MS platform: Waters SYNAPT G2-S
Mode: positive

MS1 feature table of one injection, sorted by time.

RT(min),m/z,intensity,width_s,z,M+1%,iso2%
5.12,192.938,2.3e2,7,-,-,-
5.12,130.060,1.8e2,4,-,-,-
5.12,103.948,1.4e2,16,-,-,-
5.12,208.941,9.4e1,5,-,-,-
5.12,88.945,9.3e1,6,-,-,-
5.13,149.016,2.7e2,12,-,-,-
5.13,161.007,2.7e2,4,-,-,-
5.13,116.969,2.5e2,5,-,-,-
5.13,114.956,2.0e2,4,-,-,-
5.13,191.913,1.7e2,4,-,-,-
5.13,192.141,1.4e2,5,-,-,-
5.13,98.980,1.3e2,9,-,-,-
5.13,96.963,1.1e2,4,-,-,-
5.14,218.929,1.9e2,7,-,-,-
5.14,111.084,1.1e2,8,-,-,-
5.15,302.197,2.4e2,4,-,-,-
5.15,135.074,2.0e2,13,-,-,-
5.15,277.126,1.8e2,3,-,-,-
5.15,140.953,1.3e2,7,-,-,-
5.15,97.984,1.3e2,3,-,-,-
5.16,190.930,3.9e2,5,-,-,-
5.16,182.957,3.8e2,12,-,-,-
5.16,214.135,2.7e2,3,-,-,-
5.16,173.043,2.6e2,3,-,-,-
5.16,172.970,2.5e2,3,-,-,-
5.16,118.080,1.6e2,11,-,-,-
5.17,109.962,2.0e2,3,-,-,-
5.19,114.999,2.2e2,8,-,-,-
5.19,114.958,1.7e2,6,-,-,-
5.20,138.983,2.3e2,7,-,-,-
5.20,172.127,2.0e2,6,-,-,-
5.20,99.962,1.8e2,13,-,-,-
5.20,124.949,1.7e2,7,-,-,-
5.20,136.915,1.3e2,6,-,-,-
5.20,189.014,2.1e2,8,-,-,-
5.20,92.959,1.6e2,23,-,-,-
5.20,136.923,1.4e2,5,-,-,-
5.20,90.969,1.3e2,12,-,-,-
5.24,152.973,1.7e2,28,-,-,-
5.24,241.878,1.6e2,7,-,-,-
5.24,429.244,1.6e2,6,-,-,-
5.25,209.924,2.9e2,22,-,-,-
5.25,184.880,2.1e2,9,-,-,-
5.25,222.955,1.9e2,5,-,-,-
5.25,138.956,1.6e2,7,-,-,-
5.25,115.957,7.6e1,7,-,-,-
5.26,144.074,2.8e2,6,-,-,-
5.26,383.261,1.5e2,3,-,-,-
5.26,262.857,1.3e2,5,-,-,-
5.26,118.079,2.1e2,8,-,-,-
5.26,130.960,2.0e2,16,-,-,-
5.26,154.976,1.2e2,9,-,-,-
5.27,127.972,3.0e2,3,-,-,-
5.27,157.996,2.2e2,4,-,-,-
5.27,136.926,1.8e2,6,-,-,-
5.27,89.932,1.5e2,4,-,-,-
5.27,173.927,8.4e1,3,-,-,-
5.28,199.144,2.3e2,12,-,-,-
5.28,156.956,1.9e2,9,-,-,-
5.29,261.125,2.9e2,5,-,-,-
5.29,191.937,2.8e2,4,-,-,-
5.29,144.977,2.5e2,8,-,-,-
5.29,175.107,1.9e2,4,-,-,-
5.29,279.866,1.7e2,4,-,-,-
5.29,293.109,1.3e2,3,-,-,-
5.29,179.984,1.0e2,7,-,-,-
5.29,116.021,9.9e1,4,-,-,-
5.30,312.326,1.4e2,4,-,-,-
5.31,173.043,3.5e2,8,-,-,-
5.31,112.949,2.5e2,5,-,-,-
5.31,192.143,2.5e2,9,-,-,-
5.31,130.059,1.7e2,3,-,-,-
5.31,140.995,1.6e2,6,-,-,-
5.32,163.034,1.8e2,8,-,-,-
5.33,179.059,2.1e2,5,-,-,-
5.33,235.024,1.2e2,5,-,-,-
5.33,199.180,9.1e1,3,-,-,-
5.34,125.979,4.3e2,3,-,-,-
5.34,192.944,3.8e2,4,-,-,-
5.34,170.089,2.0e2,3,-,-,-
5.34,168.951,1.1e2,4,-,-,-
5.34,429.249,1.0e2,10,-,-,-
5.34,187.089,2.7e2,9,-,-,-
5.34,131.944,1.4e2,5,-,-,-
5.34,317.051,1.0e2,4,-,-,-
5.35,195.907,3.6e2,5,-,-,-
5.35,138.981,2.3e2,9,-,-,-
5.35,214.136,1.1e2,4,-,-,-
5.35,133.058,1.0e2,3,-,-,-
5.35,247.889,1.0e2,7,-,-,-
5.36,134.936,2.1e2,18,-,-,-
5.36,281.098,1.6e2,7,-,-,-
5.36,220.056,1.2e2,4,-,-,-
5.36,201.145,8.7e1,3,-,-,-
5.37,301.076,4.8e2,6,-,-,-
5.37,156.036,4.5e2,6,-,-,-
5.37,130.001,2.9e2,6,-,-,-
5.37,199.176,2.5e2,6,-,-,-
5.37,166.953,2.2e2,13,-,-,-
5.37,100.925,2.0e2,7,-,-,-
5.37,157.996,1.7e2,4,-,-,-
5.37,220.931,1.5e2,6,-,-,-
5.38,142.960,2.8e2,3,-,-,-
5.38,233.076,2.2e2,4,-,-,-
5.38,215.085,2.2e2,4,-,-,-
5.38,89.053,1.6e2,6,-,-,-
5.39,94.959,3.4e2,2,-,-,-
5.39,140.062,3.2e2,6,-,-,-
5.39,131.924,2.6e2,13,-,-,-
5.39,158.081,2.3e2,9,-,-,-
5.39,122.053,2.3e2,11,-,-,-
5.39,89.933,2.1e2,5,-,-,-
5.39,207.982,2.0e2,7,-,-,-
5.39,195.997,1.1e2,9,-,-,-
5.39,158.092,5.9e1,5,-,-,-
5.40,70.935,2.0e2,7,-,-,-
5.40,110.002,1.7e2,7,-,-,-
5.40,152.974,1.2e2,7,-,-,-
5.41,197.125,2.4e2,5,-,-,-
5.41,312.325,2.3e2,28,-,-,-
5.41,236.935,1.4e2,5,-,-,-
5.41,137.959,4.1e2,4,-,-,-
5.41,89.063,1.7e2,8,-,-,-
5.41,199.091,1.3e2,6,-,-,-
5.41,133.920,8.9e1,7,-,-,-
5.45,184.879,2.2e2,5,-,-,-
5.45,105.946,7.2e1,7,-,-,-
5.46,112.950,2.3e2,6,-,-,-
5.46,130.002,1.8e2,7,-,-,-
5.46,126.979,1.7e2,5,-,-,-
5.47,230.888,5.2e2,4,-,-,-
5.47,301.072,2.8e2,8,-,-,-
5.47,140.956,2.0e2,11,-,-,-
5.47,220.054,1.9e2,5,-,-,-
5.47,171.027,1.8e2,5,-,-,-
5.47,142.098,1.1e2,7,-,-,-
5.47,115.957,1.7e2,3,-,-,-
5.47,97.984,1.1e2,6,-,-,-
5.48,114.958,2.6e2,6,-,-,-
5.48,413.275,2.0e2,5,-,-,-
5.48,131.943,2.0e2,3,-,-,-
5.48,95.966,1.8e2,8,-,-,-
5.49,277.106,4.1e2,3,-,-,-
5.49,105.027,3.8e2,6,-,-,-
5.49,172.127,2.3e2,12,-,-,-
5.49,138.966,1.9e2,10,-,-,-
5.49,214.139,1.6e2,6,-,-,-
5.49,284.205,1.3e2,11,-,-,-
5.50,161.090,3.1e2,11,-,-,-
5.50,109.962,2.3e2,5,-,-,-
5.50,141.930,2.3e2,4,-,-,-
5.50,133.079,2.1e2,13,-,-,-
5.50,201.884,1.5e2,15,-,-,-
5.51,181.928,3.6e2,5,-,-,-
5.51,156.956,2.0e2,3,-,-,-
5.51,218.105,1.9e2,3,-,-,-
5.52,192.143,2.7e2,4,-,-,-
5.52,309.937,2.3e2,4,-,-,-
5.53,157.998,1.2e2,5,-,-,-
5.54,158.091,1.7e2,4,-,-,-
5.54,170.088,1.6e2,5,-,-,-
5.54,158.080,1.6e2,5,-,-,-
5.54,199.144,1.6e2,12,-,-,-
5.54,144.986,1.5e2,9,-,-,-
5.55,141.978,4.5e2,3,-,-,-
5.55,145.028,3.1e2,6,-,-,-
5.55,140.962,2.7e2,5,-,-,-
5.55,277.102,2.5e2,15,-,-,-
5.55,208.939,2.1e2,7,-,-,-
5.55,135.073,2.1e2,4,-,-,-
5.55,163.107,1.0e2,7,-,-,-
5.55,208.130,9.8e1,3,-,-,-
5.55,185.005,9.4e1,5,-,-,-
5.55,231.115,2.5e2,11,-,-,-
5.55,199.089,2.1e2,7,-,-,-
5.55,243.079,2.1e2,2,-,-,-
5.55,307.860,1.2e2,6,-,-,-
5.56,136.106,1.8e2,12,-,-,-
5.56,139.958,1.8e2,4,-,-,-
5.56,131.944,1.7e2,10,-,-,-
5.56,122.090,8.9e1,4,-,-,-
5.57,111.961,3.1e2,5,-,-,-
5.57,163.034,2.7e2,4,-,-,-
5.57,209.921,2.1e2,3,-,-,-
5.57,152.975,1.3e2,7,-,-,-
5.58,413.270,3.9e2,7,-,-,-
5.58,167.101,1.1e2,5,-,-,-
5.60,126.965,4.3e2,15,-,-,-
5.60,262.132,1.4e2,7,-,-,-
5.60,301.076,4.9e2,7,-,-,-
5.60,231.119,2.6e2,7,-,-,-
5.60,199.175,2.2e2,7,-,-,-
5.60,138.983,1.9e2,8,-,-,-
5.60,103.948,1.9e2,22,-,-,-
5.60,182.131,1.3e2,4,-,-,-
5.60,110.002,1.3e2,8,-,-,-
5.63,182.958,4.5e2,4,-,-,-
5.63,166.953,2.8e2,10,-,-,-
5.63,293.107,2.3e2,8,-,-,-
5.63,99.962,2.0e2,6,-,-,-
5.63,95.967,1.8e2,12,-,-,-
5.66,97.954,1.6e2,11,-,-,-
5.66,154.987,1.6e2,10,-,-,-
5.66,115.957,1.5e2,6,-,-,-
5.66,118.058,1.4e2,11,-,-,-
5.67,118.080,2.4e2,12,-,-,-
5.67,130.002,1.7e2,9,-,-,-
5.67,223.905,1.6e2,4,-,-,-
5.67,246.860,8.9e1,5,-,-,-
5.68,275.048,2.5e2,13,-,-,-
5.68,184.880,1.8e2,7,-,-,-
5.68,181.104,1.7e2,11,-,-,-
5.68,135.986,1.6e2,11,-,-,-
5.69,209.925,3.2e2,13,-,-,-
5.69,158.956,1.4e2,5,-,-,-
5.70,214.138,2.5e2,7,-,-,-
5.70,125.102,1.7e2,7,-,-,-
5.70,154.975,1.4e2,6,-,-,-
5.70,97.985,1.3e2,6,-,-,-
5.71,157.075,3.9e2,3,-,-,-
5.71,142.961,3.2e2,14,-,-,-
5.71,138.960,2.3e2,5,-,-,-
5.71,218.925,2.1e2,5,-,-,-
5.71,179.986,1.3e2,6,-,-,-
5.71,143.952,1.1e2,2,-,-,-
5.72,149.017,3.1e2,6,-,-,-
5.72,215.086,2.2e2,9,-,-,-
5.72,157.997,2.2e2,7,-,-,-
5.72,199.144,1.6e2,5,-,-,-
5.72,282.905,1.1e2,8,-,-,-
5.72,152.975,1.1e2,2,-,-,-
5.73,285.241,1.8e2,7,-,-,-
5.73,122.053,1.7e2,10,-,-,-
5.74,199.175,2.4e2,3,-,-,-
5.74,130.002,1.4e2,5,-,-,-
5.74,101.942,1.1e2,3,-,-,-
5.75,140.062,2.7e2,7,-,-,-
5.75,179.103,1.8e2,6,-,-,-
5.75,184.989,1.5e2,5,-,-,-
5.76,99.963,2.9e2,3,-,-,-
5.76,261.908,2.2e2,5,-,-,-
5.76,137.091,1.5e2,3,-,-,-
5.76,174.123,1.4e2,11,-,-,-
5.76,213.107,1.0e2,4,-,-,-
5.76,222.954,9.8e1,3,-,-,-
5.77,136.925,2.2e2,13,-,-,-
5.77,159.112,1.4e2,4,-,-,-
5.77,168.950,1.3e2,5,-,-,-
5.77,218.106,1.1e2,9,-,-,-
5.78,183.108,3.8e2,9,-,-,-
5.78,192.936,3.1e2,17,-,-,-
5.78,170.090,2.7e2,5,-,-,-
5.78,302.078,1.9e2,6,-,-,-
5.78,126.980,1.9e2,11,-,-,-
5.78,166.953,1.6e2,4,-,-,-
5.79,158.092,4.7e2,12,-,-,-
5.79,135.039,2.0e2,8,-,-,-
5.79,138.957,4.0e2,3,-,-,-
5.79,285.297,2.4e2,9,-,-,-
5.79,124.949,1.9e2,4,-,-,-
5.79,173.045,1.2e2,3,-,-,-
5.80,134.935,1.7e2,4,-,-,-
5.81,130.959,3.6e2,10,-,-,-
5.81,138.966,2.4e2,7,-,-,-
5.81,142.957,2.0e2,6,-,-,-
5.81,413.268,1.8e2,5,-,-,-
5.81,99.954,1.5e2,6,-,-,-
5.82,219.054,4.3e2,5,-,-,-
5.82,316.212,3.1e2,3,-,-,-
5.82,140.954,2.7e2,6,-,-,-
5.82,112.963,2.3e2,8,-,-,-
5.82,140.989,1.6e2,13,-,-,-
5.82,281.098,1.5e2,7,-,-,-
5.83,114.085,5.0e2,17,-,-,-
5.83,225.106,3.2e2,14,-,-,-
5.83,293.108,1.6e2,8,-,-,-
5.83,230.884,1.6e2,6,-,-,-
5.83,367.268,1.4e2,6,-,-,-
5.84,245.097,2.2e2,10,-,-,-
5.84,135.074,2.0e2,14,-,-,-
5.84,321.133,2.0e2,9,-,-,-
5.87,283.174,4.7e2,7,-,-,-
5.87,328.235,4.5e2,4,-,-,-
5.87,133.079,1.9e2,4,-,-,-
5.88,109.963,2.1e2,11,-,-,-
5.88,172.972,1.9e2,8,-,-,-
5.88,183.094,1.3e2,8,-,-,-
5.88,264.898,9.9e1,6,-,-,-
5.89,144.076,4.4e2,2,-,-,-
5.89,140.996,2.3e2,13,-,-,-
5.89,285.240,2.2e2,12,-,-,-
5.89,187.123,2.0e2,10,-,-,-
5.89,204.110,1.8e2,8,-,-,-
5.90,179.059,2.6e2,9,-,-,-
5.90,158.955,1.9e2,7,-,-,-
5.90,285.303,1.6e2,6,-,-,-
5.90,144.976,9.7e1,3,-,-,-
5.91,136.926,3.1e2,5,-,-,-
5.91,307.863,2.0e2,4,-,-,-
5.91,167.912,1.7e2,8,-,-,-
5.91,125.965,9.7e1,9,-,-,-
5.93,114.964,3.5e2,6,-,-,-
5.93,201.106,2.5e2,11,-,-,-
5.93,309.185,2.0e2,9,-,-,-
5.93,174.145,1.8e2,5,-,-,-
5.93,101.943,1.8e2,6,-,-,-
5.94,195.906,1.9e2,6,-,-,-
5.95,197.123,4.3e2,5,-,-,-
5.95,116.969,3.7e2,3,-,-,-
5.95,179.100,1.8e2,4,-,-,-
5.95,229.137,1.7e2,8,-,-,-
5.95,136.106,1.6e2,13,-,-,-
5.95,163.107,1.4e2,6,-,-,-
5.95,414.276,1.3e2,4,-,-,-
5.95,114.059,1.8e2,10,-,-,-
5.96,214.137,3.4e2,6,-,-,-
5.96,209.925,2.9e2,6,-,-,-
5.96,131.943,1.8e2,14,-,-,-
5.97,279.863,1.6e2,6,-,-,-
5.97,239.147,9.4e1,5,-,-,-
5.99,192.154,4.5e2,15,-,-,-
5.99,149.089,1.6e2,6,-,-,-
6.00,143.953,2.3e2,8,-,-,-
6.00,184.879,2.2e2,7,-,-,-
6.01,125.980,4.1e2,5,-,-,-
6.01,112.949,3.0e2,7,-,-,-
6.01,192.934,2.8e2,7,-,-,-
6.01,182.130,1.8e2,3,-,-,-
6.01,136.915,1.7e2,23,-,-,-
6.01,174.141,1.1e2,3,-,-,-
6.01,268.909,4.1e2,7,-,-,-
6.01,230.887,3.7e2,7,-,-,-
6.01,130.059,2.0e2,18,-,-,-
6.01,177.941,1.8e2,6,-,-,-
6.02,142.960,3.1e2,5,-,-,-
6.03,184.989,1.6e2,8,-,-,-
6.03,137.956,1.4e2,5,-,-,-
6.03,138.981,1.3e2,6,-,-,-
6.03,98.966,1.3e2,4,-,-,-
6.04,229.101,2.2e2,17,-,-,-
6.04,126.980,1.9e2,5,-,-,-
6.05,112.964,2.7e2,9,-,-,-
6.09,126.965,4.5e2,9,-,-,-
6.09,177.122,3.0e2,7,-,-,-
6.09,111.085,2.2e2,4,-,-,-
6.10,236.935,1.9e2,13,-,-,-
6.10,115.957,1.0e2,4,-,-,-
6.11,312.326,3.6e2,17,-,-,-
6.11,138.965,3.0e2,8,-,-,-
6.11,124.948,2.6e2,4,-,-,-
6.11,186.998,1.6e2,5,-,-,-
6.12,137.957,3.8e2,5,-,-,-
6.12,161.092,3.6e2,6,-,-,-
6.12,96.965,1.0e2,9,-,-,-
6.13,94.958,3.4e2,10,-,-,-
6.13,201.883,2.2e2,8,-,-,-
6.13,225.105,1.7e2,6,-,-,-
6.13,144.976,1.4e2,30,-,-,-
6.14,151.917,3.2e2,6,-,-,-
6.14,199.177,3.1e2,7,-,-,-
6.14,218.927,1.9e2,10,-,-,-
6.14,207.982,1.6e2,9,-,-,-
6.16,229.135,2.4e2,5,-,-,-
6.16,157.998,2.3e2,5,-,-,-
6.16,429.245,1.8e2,5,-,-,-
6.16,114.956,1.1e2,5,-,-,-
6.17,201.105,2.7e2,16,-,-,-
6.17,131.945,2.6e2,5,-,-,-
6.17,118.079,2.5e2,15,-,-,-
6.17,166.954,2.3e2,7,-,-,-
6.17,214.139,2.0e2,17,-,-,-
6.17,110.002,1.6e2,11,-,-,-
6.17,201.144,1.5e2,10,-,-,-
6.17,367.268,1.1e2,8,-,-,-
6.17,250.952,8.4e1,11,-,-,-
6.19,365.160,4.1e2,6,-,-,-
6.19,372.262,3.2e2,7,-,-,-
6.19,268.912,3.0e2,4,-,-,-
6.19,257.098,1.3e2,16,-,-,-
6.19,154.974,1.1e2,6,-,-,-
6.20,127.972,3.5e2,14,-,-,-
6.20,261.129,2.4e2,7,-,-,-
6.21,133.079,2.7e2,6,-,-,-
6.21,98.964,1.5e2,6,-,-,-
6.21,92.960,1.4e2,5,-,-,-
6.22,99.962,2.8e2,8,-,-,-
6.22,227.084,2.4e2,7,-,-,-
6.22,423.229,2.2e2,6,-,-,-
6.22,223.091,1.9e2,16,-,-,-
6.22,209.976,1.2e2,9,-,-,-
6.23,126.964,3.4e2,8,-,-,-
6.24,100.949,3.4e2,56,-,-,-
6.24,197.124,3.2e2,5,-,-,-
6.24,161.006,2.8e2,9,-,-,-
6.24,192.143,1.9e2,11,-,-,-
6.24,89.064,1.3e2,13,-,-,-
6.24,109.962,1.2e2,7,-,-,-
6.26,284.239,5.0e2,5,-,-,-
6.26,122.052,2.3e2,10,-,-,-
6.26,193.158,1.7e2,10,-,-,-
